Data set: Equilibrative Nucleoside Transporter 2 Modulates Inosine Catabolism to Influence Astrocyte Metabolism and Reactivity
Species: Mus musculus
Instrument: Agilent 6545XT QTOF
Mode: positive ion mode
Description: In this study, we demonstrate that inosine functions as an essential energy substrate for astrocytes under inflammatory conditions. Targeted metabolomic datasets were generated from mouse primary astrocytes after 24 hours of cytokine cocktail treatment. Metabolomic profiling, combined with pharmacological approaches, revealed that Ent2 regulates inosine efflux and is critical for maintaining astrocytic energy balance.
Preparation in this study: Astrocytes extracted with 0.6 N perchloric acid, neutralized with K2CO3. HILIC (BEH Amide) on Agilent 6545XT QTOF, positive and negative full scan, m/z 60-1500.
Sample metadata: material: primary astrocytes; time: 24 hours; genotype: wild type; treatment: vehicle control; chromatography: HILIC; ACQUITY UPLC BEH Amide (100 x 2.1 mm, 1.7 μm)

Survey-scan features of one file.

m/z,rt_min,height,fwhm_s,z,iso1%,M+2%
184.179,2.93,3.5e2,2,-,-,-
139.094,2.93,3.4e2,17,-,-,-
104.082,2.94,1.0e3,5,-,-,-
144.102,2.94,4.2e2,7,-,-,-
119.049,2.94,3.6e2,3,-,-,-
106.087,2.95,5.8e2,12,-,-,-
262.122,2.95,4.1e2,3,-,-,-
195.122,2.95,3.9e2,6,-,-,-
139.051,2.96,6.4e2,6,-,-,-
143.019,2.96,6.2e2,7,-,-,-
261.174,2.96,5.0e2,5,-,-,-
245.971,2.96,4.1e2,5,-,-,-
128.071,2.96,3.6e2,5,-,-,-
288.288,2.96,3.6e2,4,-,-,-
421.328,2.96,3.2e2,4,-,-,-
83.911,2.97,1.2e3,22,-,-,-
114.066,2.97,5.7e2,6,-,-,-
55.054,2.97,5.7e2,20,-,-,-
160.098,2.97,3.8e2,3,-,-,-
223.977,2.97,3.8e2,6,-,-,-
217.229,2.97,3.6e2,14,-,-,-
127.074,2.97,3.2e2,3,-,-,-
104.071,2.98,1.3e3,7,-,-,-
361.190,2.98,4.6e2,6,-,-,-
74.096,2.98,3.3e2,6,-,-,-
108.080,2.98,2.4e2,3,-,-,-
141.066,2.98,1.3e3,4,-,-,-
162.113,2.98,6.1e2,11,-,-,-
441.995,2.98,5.7e2,10,-,-,-
332.956,2.98,5.6e2,7,-,-,-
463.978,2.98,4.7e2,7,-,-,-
213.207,2.98,4.4e2,20,-,-,-
160.107,2.98,3.4e2,3,-,-,-
427.378,2.98,3.2e2,4,-,-,-
227.187,2.99,1.0e3,7,-,-,-
100.076,2.99,5.3e2,19,-,-,-
81.070,2.99,5.2e2,5,-,-,-
479.952,2.99,3.9e2,4,-,-,-
457.966,2.99,3.6e2,6,-,-,-
149.023,2.99,3.4e2,4,-,-,-
124.087,2.99,2.8e2,5,-,-,-
375.098,2.99,2.8e2,6,-,-,-
102.091,3.00,5.4e2,15,-,-,-
123.081,3.00,4.6e2,7,-,-,-
692.023,3.00,4.1e2,5,-,-,-
139.076,3.00,3.8e2,4,-,-,-
105.954,3.00,2.8e2,5,-,-,-
113.060,3.00,2.7e2,6,-,-,-
237.195,3.00,2.4e2,2,-,-,-
420.014,3.01,1.1e3,8,-,-,-
359.123,3.01,6.2e2,11,-,-,-
435.985,3.01,4.3e2,7,-,-,-
297.159,3.02,6.6e2,3,-,-,-
545.028,3.02,5.6e2,9,-,-,-
85.910,3.02,5.1e2,19,-,-,-
99.044,3.02,2.3e2,5,-,-,-
136.097,3.03,7.1e2,7,-,-,-
670.041,3.03,6.7e2,6,-,-,-
686.012,3.03,2.4e2,3,-,-,-
273.016,3.03,8.7e2,6,-,-,-
539.020,3.03,5.8e2,4,-,-,-
626.078,3.04,1.3e3,3,-,-,-
288.983,3.04,6.5e2,8,-,-,-
413.999,3.04,6.5e2,6,-,-,-
253.032,3.04,5.8e2,3,-,-,-
503.061,3.04,3.8e2,2,-,-,-
795.056,3.05,9.0e2,5,-,-,-
648.060,3.05,8.1e2,4,-,-,-
376.051,3.05,7.4e2,3,-,-,-
164.127,3.05,5.1e2,9,-,-,-
163.972,3.06,1.3e3,9,-,-,-
131.118,3.06,6.3e2,8,-,-,-
817.037,3.06,3.7e2,6,-,-,-
129.102,3.08,8.0e2,18,-,-,-
332.956,3.08,5.6e2,2,-,-,-
110.096,3.08,1.3e3,13,-,-,-
271.158,3.08,7.7e2,10,-,-,-
310.966,3.08,4.2e2,11,-,-,-
186.087,3.09,1.1e3,5,-,-,-
186.160,3.09,8.7e2,5,-,-,-
80.050,3.09,2.7e2,3,-,-,-
112.076,3.10,1.0e3,9,-,-,-
260.069,3.10,8.8e2,5,-,-,-
145.108,3.10,6.0e2,7,-,-,-
95.061,3.10,5.2e2,13,-,-,-
288.289,3.10,3.6e2,12,-,-,-
92.050,3.11,1.2e3,9,-,-,-
123.055,3.11,1.0e3,7,-,-,-
105.954,3.11,5.0e2,10,-,-,-
78.034,3.11,3.1e2,4,-,-,-
101.008,3.12,6.0e2,10,-,-,-
93.057,3.12,4.9e2,8,-,-,-
148.097,3.12,4.7e2,17,-,-,-
111.055,3.12,4.0e2,6,-,-,-
109.102,3.12,3.5e2,7,-,-,-
104.081,3.12,3.4e2,4,-,-,-
81.913,3.12,3.3e2,14,-,-,-
79.042,3.12,3.1e2,3,-,-,-
75.092,3.13,6.6e2,13,-,-,-
124.076,3.13,5.9e2,19,-,-,-
